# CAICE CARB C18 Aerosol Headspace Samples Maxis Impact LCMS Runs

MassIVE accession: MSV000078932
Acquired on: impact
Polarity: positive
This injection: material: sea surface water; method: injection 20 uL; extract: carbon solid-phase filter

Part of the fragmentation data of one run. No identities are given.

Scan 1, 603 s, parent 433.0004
No.|m/z|RA
1|387.194|12
2|376.270|12
3|277.095|10
4|269.001|30
5|257.173|15
6|247.110|11
7|224.892|10
8|189.008|11
9|188.003|19
10|186.995|72
11|185.892|17
12|184.890|28
13|167.181|16
14|104.993|100

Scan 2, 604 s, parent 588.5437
No.|m/z|RA
1|520.272|75
2|508.477|54
3|508.248|57
4|427.113|58
5|391.109|50
6|389.267|50
7|386.897|50
8|309.321|100
9|295.005|59
10|273.163|51
11|251.837|67
12|245.107|60
13|226.161|54
14|184.886|96

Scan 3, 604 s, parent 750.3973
No.|m/z|RA
1|712.386|21
2|711.387|30
3|710.452|12
4|710.384|38
5|709.502|11
6|709.381|100
7|709.207|9
8|685.448|12
9|663.054|9
10|382.280|8
11|349.255|9
12|295.234|9
13|244.171|11
14|236.988|14

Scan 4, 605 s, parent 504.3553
No.|m/z|RA
1|501.379|22
2|460.305|9
3|404.245|12
4|403.242|31
5|349.180|11
6|348.182|25
7|347.178|100
8|292.124|20
9|291.114|41
10|236.056|9
11|235.056|51
12|184.895|11
13|163.008|9
14|135.123|9

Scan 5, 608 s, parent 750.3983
No.|m/z|RA
1|713.396|8
2|712.377|16
3|711.377|48
4|710.389|28
5|709.380|100
6|693.979|6
7|672.359|6
8|519.274|7
9|413.259|7
10|367.362|7
11|273.189|8
12|233.179|8
13|214.133|7
14|117.093|6

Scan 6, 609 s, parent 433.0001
No.|m/z|RA
1|431.435|11
2|430.457|12
3|430.318|14
4|403.215|12
5|321.009|11
6|269.001|11
7|267.898|11
8|248.995|11
9|224.877|11
10|186.997|100
11|184.891|32
12|182.904|11
13|129.988|11
14|104.991|35

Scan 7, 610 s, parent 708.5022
No.|m/z|RA
1|665.457|9
2|664.457|41
3|663.454|88
4|609.394|8
5|608.396|33
6|607.387|73
7|552.333|46
8|551.329|100
9|496.272|33
10|495.331|6
11|495.268|87
12|440.227|9
13|440.198|7
14|439.209|19

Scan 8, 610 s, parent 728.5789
No.|m/z|RA
1|712.575|7
2|689.461|7
3|687.443|18
4|686.436|57
5|685.559|8
6|685.436|100
7|649.446|7
8|466.986|6
9|459.272|8
10|385.361|10
11|253.300|9
12|184.890|8
13|177.856|6
14|177.109|11

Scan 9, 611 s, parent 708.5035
No.|m/z|RA
1|665.455|12
2|664.460|42
3|663.454|80
4|609.406|8
5|608.390|35
6|607.388|90
7|553.348|12
8|552.329|46
9|551.328|100
10|498.283|5
11|496.268|30
12|495.264|73
13|440.212|7
14|439.206|17

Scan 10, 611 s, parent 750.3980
No.|m/z|RA
1|725.825|7
2|713.402|22
3|712.375|24
4|711.377|57
5|710.387|51
6|709.380|100
7|693.359|7
8|589.292|7
9|564.841|7
10|502.009|7
11|419.002|9
12|370.869|9
13|198.994|7
14|117.085|9

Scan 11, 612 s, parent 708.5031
No.|m/z|RA
1|665.457|12
2|664.457|34
3|663.452|74
4|609.402|7
5|609.391|9
6|608.395|39
7|607.393|96
8|553.341|9
9|552.332|25
10|551.328|100
11|497.271|8
12|496.270|37
13|495.267|83
14|439.202|18

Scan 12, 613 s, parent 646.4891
No.|m/z|RA
1|646.491|100
2|644.941|20
3|643.491|20
4|631.422|20
5|579.427|43
6|566.129|31
7|483.374|22
8|460.272|23
9|266.899|22
10|251.984|22
11|219.120|23
12|217.047|22
13|180.823|26
14|177.121|22

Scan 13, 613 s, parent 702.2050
No.|m/z|RA
1|429.089|29
2|371.103|26
3|359.028|31
4|357.069|20
5|356.073|43
6|355.070|100
7|341.022|36
8|299.064|36
9|285.010|24
10|281.053|38
11|267.002|18
12|225.044|19
13|223.066|55
14|149.046|19

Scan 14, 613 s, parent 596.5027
No.|m/z|RA
1|596.506|11
2|579.488|17
3|519.269|27
4|513.389|11
5|311.309|37
6|310.313|100
7|309.824|12
8|309.329|18
9|282.276|11
10|248.910|14
11|237.971|11
12|197.231|11
13|177.114|27
14|133.087|36

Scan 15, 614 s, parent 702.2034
No.|m/z|RA
1|445.126|23
2|429.090|37
3|371.105|39
4|359.030|44
5|357.069|25
6|356.073|35
7|355.072|100
8|341.020|38
9|299.064|38
10|297.083|23
11|285.011|45
12|281.053|30
13|266.999|30
14|223.065|36

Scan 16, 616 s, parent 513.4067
No.|m/z|RA
1|513.413|100
2|510.856|3
3|496.380|3
4|465.424|4
5|456.378|3
6|443.273|4
7|399.975|4
8|380.819|5
9|372.167|5
10|269.004|4
11|225.889|3
12|186.996|10
13|184.891|4
14|104.993|4

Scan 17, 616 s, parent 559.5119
No.|m/z|RA
1|559.518|100
2|557.883|7
3|557.437|31
4|557.235|5
5|518.335|5
6|413.271|5
7|397.256|7
8|369.274|5
9|291.929|5
10|282.282|5
11|189.153|5
12|184.890|6
13|177.115|6
14|129.985|6

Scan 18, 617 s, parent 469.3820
No.|m/z|RA
1|469.387|100
2|467.554|6
3|467.382|7
4|385.232|8
5|371.222|5
6|361.184|5
7|351.339|7
8|346.799|6
9|329.093|5
10|279.899|6
11|249.058|5
12|245.082|5
13|184.890|8
14|102.127|7

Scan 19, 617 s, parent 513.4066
No.|m/z|RA
1|511.503|100
2|510.852|56
3|387.797|67
4|270.249|59
5|268.998|59
6|266.896|82
7|258.254|55
8|255.221|53
9|247.895|63
10|210.200|53
11|186.995|73
12|184.891|80
13|122.099|52
14|111.119|59

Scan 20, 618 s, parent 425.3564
No.|m/z|RA
1|425.359|100
2|423.316|9
3|423.181|8
4|386.185|9
5|345.120|8
6|341.877|8
7|318.999|9
8|310.308|8
9|301.274|12
10|298.200|10
11|236.997|8
12|211.086|8
13|184.882|9
14|123.119|8

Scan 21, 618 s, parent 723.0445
No.|m/z|RA
1|687.443|10
2|686.442|45
3|685.434|100
4|684.245|8
5|289.229|7
6|232.206|8
7|231.204|7
8|214.160|8
9|189.060|8
10|185.136|14
11|173.154|29
12|165.092|8
13|115.120|7
14|111.043|7

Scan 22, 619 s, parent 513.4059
No.|m/z|RA
1|513.411|100
2|511.791|14
3|511.500|15
4|511.417|14
5|510.838|15
6|333.189|15
7|291.885|21
8|284.811|14
9|268.998|23
10|257.249|16
11|227.200|14
12|186.998|37
13|184.889|35
14|104.990|26

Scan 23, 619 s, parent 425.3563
No.|m/z|RA
1|425.361|100
2|423.351|14
3|422.233|13
4|383.322|11
5|339.253|13
6|284.817|11
7|259.108|12
8|217.103|11
9|215.083|17
10|188.088|11
11|144.985|13
12|134.864|13
13|131.010|13
14|128.057|13

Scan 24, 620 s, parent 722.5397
No.|m/z|RA
1|686.441|28
2|685.435|100
3|405.319|10
4|347.284|13
5|289.243|10
6|243.168|11
7|233.168|17
8|231.200|18
9|214.180|11
10|214.152|15
11|185.136|15
12|173.156|36
13|151.089|10
14|119.088|10

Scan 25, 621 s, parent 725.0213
No.|m/z|RA
1|687.436|12
2|686.436|57
3|685.435|100
4|561.359|5
5|559.189|5
6|480.310|5
7|427.319|6
8|369.266|6
9|347.286|5
10|231.196|6
11|227.752|5
12|174.157|8
13|173.157|5
14|156.952|5

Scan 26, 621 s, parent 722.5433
No.|m/z|RA
1|686.440|33
2|685.437|100
3|425.087|9
4|373.217|11
5|357.708|9
6|341.102|9
7|301.723|9
8|233.174|9
9|231.191|12
10|211.991|9
11|173.155|13
12|157.123|8
13|147.116|8
14|115.111|8

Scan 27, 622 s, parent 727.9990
No.|m/z|RA
1|728.005|29
2|725.550|8
3|687.432|29
4|686.438|66
5|685.436|100
6|646.032|10
7|447.303|9
8|389.243|8
9|313.194|8
10|185.140|9
11|173.160|8
12|133.090|9
13|117.091|9
14|115.112|13

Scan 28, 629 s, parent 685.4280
No.|m/z|RA
1|665.465|53
2|609.394|96
3|607.389|27
4|553.339|55
5|552.340|84
6|520.261|34
7|519.260|78
8|497.275|97
9|496.280|100
10|495.260|46
11|440.208|49
12|439.202|27
13|342.036|26
14|186.997|30

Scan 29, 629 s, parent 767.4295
No.|m/z|RA
1|688.447|7
2|687.444|10
3|686.446|53
4|685.441|100
5|521.293|3
6|413.014|3
7|408.348|4
8|347.797|3
9|184.889|4
10|175.133|3
11|108.081|3
12|104.993|3
13|102.128|11
14|102.011|3

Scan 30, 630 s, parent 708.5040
No.|m/z|RA
1|665.463|8
2|664.462|35
3|663.458|84
4|609.403|9
5|608.398|43
6|607.396|84
7|553.342|7
8|552.336|30
9|551.332|100
10|497.280|4
11|496.274|34
12|495.271|91
13|440.209|4
14|439.208|18
